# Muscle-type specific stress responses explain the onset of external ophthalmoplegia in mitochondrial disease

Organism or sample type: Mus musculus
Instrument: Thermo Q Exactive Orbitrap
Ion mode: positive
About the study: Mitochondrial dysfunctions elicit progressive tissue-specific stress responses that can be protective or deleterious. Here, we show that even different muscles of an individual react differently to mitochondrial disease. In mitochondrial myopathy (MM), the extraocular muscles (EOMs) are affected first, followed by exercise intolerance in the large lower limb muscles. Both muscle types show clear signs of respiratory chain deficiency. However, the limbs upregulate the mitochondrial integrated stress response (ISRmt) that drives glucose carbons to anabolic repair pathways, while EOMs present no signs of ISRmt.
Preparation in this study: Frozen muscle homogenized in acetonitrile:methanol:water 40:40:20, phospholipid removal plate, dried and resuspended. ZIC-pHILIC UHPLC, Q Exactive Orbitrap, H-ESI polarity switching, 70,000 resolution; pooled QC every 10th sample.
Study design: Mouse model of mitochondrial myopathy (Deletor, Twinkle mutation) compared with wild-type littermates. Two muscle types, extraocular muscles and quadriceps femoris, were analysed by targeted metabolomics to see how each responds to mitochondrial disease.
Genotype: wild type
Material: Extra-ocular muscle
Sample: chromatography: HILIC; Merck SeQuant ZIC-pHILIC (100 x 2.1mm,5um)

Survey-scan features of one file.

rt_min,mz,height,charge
10.38,230.045,3.4e5,-
10.38,129.066,2.8e5,-
10.39,170.058,1.3e6,-
10.39,206.048,8.8e5,-
10.39,620.124,7.2e5,-
10.39,212.103,4.7e5,-
10.39,330.010,3.0e5,-
10.39,168.123,2.6e5,-
10.39,332.147,2.0e5,-
10.39,98.984,1.1e5,-
10.41,126.017,2.2e6,-
10.41,114.091,2.5e5,-
10.41,117.102,1.8e5,-
10.41,622.121,1.6e5,-
10.43,559.158,1.6e6,1
10.43,124.999,6.1e5,-
10.43,171.080,2.4e5,-
10.43,186.054,2.3e5,-
10.45,247.140,8.7e5,-
10.45,251.050,6.3e5,-
10.45,136.022,4.9e5,-
10.47,126.015,1.7e6,-
10.47,126.059,9.2e5,-
10.47,327.008,5.7e5,-
10.47,57.565,3.8e5,-
10.49,160.133,1.4e6,-
10.49,284.107,8.7e5,-
10.49,394.080,6.9e5,-
10.49,126.033,6.5e5,-
10.49,59.060,3.1e5,-
10.51,634.594,1.5e6,2
10.51,473.085,1.1e6,-
10.51,562.082,1.0e6,-
10.51,706.613,7.6e5,-
10.51,605.173,7.2e5,-
10.51,673.615,5.8e5,-
10.51,71.073,4.8e5,-
10.51,118.123,3.1e5,-
10.53,104.107,1.6e6,-
10.53,98.984,9.2e5,-
10.53,723.114,8.4e5,-
10.53,454.094,6.9e5,-
10.53,58.065,6.6e5,-
10.53,688.588,5.9e5,-
10.53,736.121,5.3e5,-
10.53,698.600,5.2e5,-
10.53,630.073,5.1e5,-
10.53,59.073,4.7e5,-
10.53,174.087,4.0e5,-
10.53,383.125,3.7e5,-
10.53,69.562,3.5e5,-
10.53,706.115,3.5e5,-
10.53,59.073,2.5e5,-
10.55,751.095,2.5e6,1
10.55,768.121,2.4e6,-
10.55,598.099,1.6e6,-
10.55,697.101,1.5e6,1
10.55,58.065,1.4e6,-
10.55,126.028,1.4e6,-
10.55,295.026,1.2e6,-
10.55,64.526,1.2e6,-
10.55,126.060,1.1e6,-
10.55,55.673,1.0e6,-
10.55,768.622,8.2e5,-
10.55,508.139,8.0e5,-
10.55,69.563,5.9e5,-
10.55,57.565,4.9e5,-
10.55,187.038,4.8e5,-
10.55,55.672,4.0e5,-
10.55,110.007,3.3e5,-
10.55,60.081,2.4e5,-
10.57,125.000,2.4e6,-
10.57,258.133,1.1e6,-
10.57,86.096,7.1e5,-
10.57,312.053,6.8e5,-
10.57,704.123,6.1e5,-
10.57,97.040,5.5e5,-
10.59,252.035,1.1e6,-
10.59,258.152,6.6e5,-
10.61,770.117,9.8e5,-
10.61,57.045,6.0e5,-
10.61,254.036,5.2e5,-
10.63,395.073,1.4e6,-
10.63,437.068,1.2e6,-
10.63,125.985,9.9e5,-
10.63,195.123,5.8e5,-
10.65,789.128,5.4e5,-
10.68,590.113,1.6e6,-
10.70,382.106,2.0e6,-
10.70,57.045,1.9e6,-
10.72,433.106,2.0e6,-
10.72,123.055,1.5e6,-
10.74,638.190,2.0e6,-
10.74,132.051,1.1e6,-
10.76,115.050,1.2e6,-
10.82,540.284,1.7e6,-
10.84,57.045,2.4e6,-
10.84,528.175,1.1e6,-
10.86,135.084,1.2e6,-
10.88,326.108,1.5e6,-
10.88,87.055,1.3e6,-
10.90,186.106,1.3e6,-
10.90,132.049,1.3e6,-
10.94,132.109,1.6e6,-
10.94,101.071,1.3e6,-
10.94,290.087,7.2e5,-
10.95,129.066,1.6e6,-
10.95,171.076,1.6e6,-
10.95,120.066,1.0e6,-
10.97,273.075,1.8e6,-
10.99,343.164,1.0e6,-
10.99,367.150,7.3e5,-
11.03,119.090,1.5e6,-
11.03,664.114,5.1e5,-
11.05,132.051,1.4e6,-
11.05,57.045,1.2e6,-
11.07,315.142,1.9e6,-
11.07,406.202,1.0e6,-
11.07,69.045,7.4e5,-
11.09,131.956,1.3e6,-
11.09,58.065,6.0e5,-
11.09,245.113,5.9e5,-
11.11,158.045,1.9e6,-
11.11,132.055,1.3e6,-
11.11,384.115,8.0e5,-
11.11,135.084,7.1e5,-
11.11,309.129,4.6e5,-
11.13,367.139,5.0e5,-
11.13,274.069,4.8e5,-
11.13,358.183,3.7e5,-
11.15,195.123,6.9e5,-
11.15,102.091,5.4e5,-
11.15,115.050,4.7e5,-
11.15,100.076,4.1e5,-
11.15,97.040,3.9e5,-
11.17,132.088,2.1e6,-
11.17,72.055,1.8e6,-
11.17,131.916,1.3e6,-
11.17,198.053,9.5e5,-
11.17,204.087,8.6e5,-
11.17,319.119,8.5e5,-
11.17,100.112,5.8e5,-
11.19,198.087,8.1e5,-
11.19,228.111,8.0e5,-
11.19,314.207,5.2e5,-
11.21,181.108,9.5e5,-
11.21,139.018,8.4e5,-
11.21,164.067,4.7e5,-
11.21,86.096,3.7e5,-
11.23,170.092,1.4e6,-
11.23,61.040,8.6e5,-
11.23,136.022,5.7e5,-
11.23,399.127,4.7e5,-
11.23,562.083,4.4e5,-
11.23,482.197,3.8e5,-
11.23,217.107,3.3e5,-
11.24,116.034,8.2e5,-
11.24,81.045,5.4e5,-
11.26,88.039,2.3e6,-
11.26,57.045,4.3e5,-
11.26,105.068,4.2e5,-
11.26,228.196,2.6e5,-
11.26,80.049,2.5e5,-
11.26,68.050,2.4e5,-
11.26,62.229,2.2e5,-
11.26,104.042,2.0e5,-
11.28,69.034,1.7e6,-
11.28,128.071,8.5e5,-
11.28,74.024,6.3e5,-
11.28,298.035,4.0e5,-
11.28,62.230,3.5e5,-
11.28,195.003,2.8e5,-
11.30,276.084,8.8e5,-
11.30,104.074,7.3e5,-
11.30,58.065,5.3e5,-
11.30,320.074,4.1e5,-
11.30,262.069,2.4e5,-
11.30,732.091,1.8e5,-
11.30,104.098,1.5e5,-
11.32,190.047,2.4e6,-
11.32,275.053,1.6e6,-
11.32,60.045,1.2e6,-
11.32,104.074,8.4e5,-
11.32,116.107,6.8e5,-
11.32,245.061,5.3e5,-
11.32,144.982,4.2e5,-
11.32,315.158,3.8e5,-
11.32,264.040,3.4e5,-
11.32,166.086,3.2e5,-
11.32,187.012,3.2e5,-
11.32,124.087,3.1e5,-
11.32,178.071,2.9e5,-
11.32,128.018,1.7e5,-
11.34,278.063,2.4e6,1
11.34,345.035,2.4e6,-
11.34,140.011,1.6e6,-
11.34,202.180,6.5e5,-
11.34,336.069,4.5e5,-
11.34,335.064,4.2e5,-
11.34,112.051,3.4e5,-
11.34,364.064,3.3e5,-
11.34,218.079,3.1e5,-
11.34,457.169,2.7e5,-
11.34,250.999,2.5e5,-
11.34,184.065,2.2e5,-
11.34,176.962,2.2e5,-
11.34,232.037,1.9e5,-
11.34,212.118,1.8e5,-
11.34,331.002,1.4e5,-
11.36,276.119,2.5e6,1
11.36,102.128,1.6e6,-
11.36,162.112,1.3e6,-
11.36,214.048,6.6e5,-
11.36,378.071,6.2e5,-
11.36,497.057,4.6e5,-
11.36,430.086,2.8e5,-
11.36,143.049,2.7e5,-
11.36,360.061,2.4e5,-
11.36,204.123,1.8e5,-
11.36,115.039,1.3e5,-
11.36,119.082,1.1e5,-
11.38,231.098,1.3e6,-
11.38,515.138,3.8e5,-
11.38,150.076,3.5e5,-
11.38,97.028,2.9e5,-
11.38,183.102,2.4e5,-
11.38,214.099,2.2e5,-
11.38,458.081,2.0e5,-
11.40,205.082,1.8e6,1
11.40,248.053,1.7e6,1
11.40,625.115,8.8e5,1
11.40,249.063,5.9e5,1
11.40,116.011,5.5e5,-
11.40,70.065,4.5e5,-
11.40,174.016,2.1e5,-
11.40,683.120,1.7e5,-
11.42,342.070,6.1e5,-
11.42,302.063,5.7e5,-
11.42,117.066,3.2e5,-
11.42,212.087,2.0e5,-
11.42,118.082,1.7e5,-
11.42,215.094,1.5e5,-
11.42,319.090,1.3e5,-
11.42,422.036,1.1e5,-
11.44,608.089,2.2e6,1
11.44,284.053,7.5e5,-
11.44,400.075,3.7e5,-
11.44,432.220,3.4e5,-
11.44,164.092,2.9e5,-
11.44,195.005,2.3e5,-
11.44,476.161,2.2e5,-
11.44,615.154,2.1e5,-
11.44,138.055,2.1e5,-
11.44,95.060,1.7e5,-
11.44,446.187,1.7e5,-
11.44,256.165,1.6e5,-
11.44,371.315,1.4e5,-
11.44,405.009,1.2e5,-
11.44,114.055,1.1e5,-
11.46,218.114,2.4e6,1
11.46,176.095,6.7e5,-
11.46,212.043,4.5e5,-
11.46,315.059,3.0e5,-
11.46,212.084,2.2e5,-
11.46,159.070,2.1e5,-
11.46,146.980,1.9e5,-
11.46,180.062,1.5e5,-
11.46,176.165,1.1e5,-
11.48,418.155,9.7e5,1
11.48,116.071,5.7e5,-
11.48,113.071,4.8e5,-
11.48,164.107,4.5e5,-
11.48,448.166,3.7e5,1
11.48,246.037,3.2e5,-
11.48,241.031,3.0e5,-
11.48,246.156,2.6e5,-
11.48,203.114,2.5e5,-
11.48,140.143,1.8e5,-
11.48,296.064,1.5e5,-
11.48,428.176,1.4e5,-
11.48,160.073,1.4e5,-
11.48,232.093,1.3e5,-
11.48,186.185,1.2e5,-
11.48,216.123,1.1e5,-
11.50,194.085,2.1e6,-
11.50,70.065,9.5e5,-
11.50,177.100,9.2e5,-
11.50,260.053,8.7e5,-
11.50,329.005,4.8e5,-
11.50,262.103,2.9e5,-
11.50,115.087,2.7e5,-
11.50,200.103,2.5e5,-
11.50,158.093,2.0e5,-
11.50,343.019,1.5e5,-
11.50,130.098,1.4e5,-
11.50,351.199,1.4e5,-
11.50,195.006,1.3e5,-
11.50,387.190,1.3e5,-
11.50,174.087,1.1e5,-
11.52,88.076,1.4e6,-
11.52,191.066,4.0e5,-
11.52,136.062,3.1e5,-
11.52,298.097,1.8e5,-
11.52,419.315,1.4e5,-
11.52,152.049,1.4e5,-
11.52,118.091,1.3e5,-
11.52,324.059,1.1e5,-
11.52,106.090,1.1e5,-
11.52,141.066,1.1e5,-
11.54,171.005,2.1e6,1
11.54,325.113,9.4e5,1
11.54,190.107,8.0e5,-
11.54,176.097,5.4e5,-
11.54,133.097,3.6e5,-
11.54,513.121,2.5e5,-
11.54,332.156,1.8e5,-
11.54,273.119,1.3e5,-
11.55,107.090,7.9e5,1
11.55,74.060,5.8e5,-
11.55,212.032,2.6e5,-
11.55,277.139,1.4e5,-
11.55,341.003,1.4e5,-
11.55,239.034,1.3e5,-
11.55,106.083,1.2e5,-
11.55,198.008,1.1e5,-
11.57,188.032,6.9e5,-
11.57,270.100,4.8e5,-
11.57,255.064,4.0e5,-
11.57,282.118,1.6e5,-
11.57,145.050,1.5e5,-
11.57,401.060,1.4e5,-
11.59,168.044,1.9e6,-
11.59,519.052,1.0e6,1
11.59,524.150,3.5e5,-
11.59,223.119,2.4e5,-
11.59,176.067,2.4e5,-
11.59,200.066,1.9e5,-
11.59,163.060,1.7e5,-
11.61,235.092,6.5e5,-
11.61,388.181,6.0e5,-
11.61,381.079,2.3e5,-
11.61,454.096,1.9e5,-
11.61,482.092,1.2e5,-
11.61,245.042,1.2e5,-
11.63,342.139,5.5e5,-
11.63,58.065,5.4e5,-
11.63,428.038,4.3e5,-
11.63,521.069,3.6e5,-
11.63,101.035,2.2e5,-
11.63,192.032,2.0e5,-
11.63,466.108,2.0e5,-
11.63,119.058,1.7e5,-
11.63,240.142,1.7e5,-
11.63,256.094,1.4e5,-
11.63,180.044,1.3e5,-
11.65,158.147,4.0e5,-
11.65,230.042,3.1e5,-
11.65,137.051,2.1e5,-
11.65,443.134,1.4e5,-
11.65,224.103,1.3e5,-
11.65,89.079,1.1e5,-
11.67,691.170,8.5e5,1
11.67,119.035,1.9e5,-
11.67,115.039,1.4e5,-
11.67,272.089,1.2e5,-
11.67,306.264,1.1e5,-
11.67,589.095,1.1e5,-
11.69,394.112,8.7e5,-
11.69,138.043,6.2e5,-
11.69,387.010,4.0e5,-
11.69,77.454,3.2e5,-
11.69,427.031,2.3e5,-
11.69,424.086,2.0e5,-
11.69,87.262,1.9e5,-
11.69,560.142,1.9e5,-
11.69,85.028,1.2e5,-
11.69,77.453,1.1e5,-
11.71,231.026,2.0e6,1
11.71,579.073,1.3e6,1
11.71,97.028,1.2e6,1
11.71,241.049,9.7e5,-
11.71,233.067,6.1e5,-
11.71,327.008,4.4e5,-
11.71,452.117,3.6e5,1
11.71,366.080,2.9e5,-
11.71,504.123,2.9e5,-
11.71,428.026,2.6e5,-
11.71,412.050,2.5e5,-
11.71,166.046,1.5e5,-
11.71,167.107,1.3e5,-
11.73,126.022,2.2e6,-
11.73,258.110,1.9e6,-
11.73,162.112,6.4e5,-
11.73,97.026,2.3e5,-
11.73,158.143,1.8e5,-
11.73,138.030,1.2e5,-
11.73,160.054,1.1e5,-
11.75,58.065,7.4e5,-
11.75,158.159,3.9e5,-
11.75,719.082,2.3e5,-
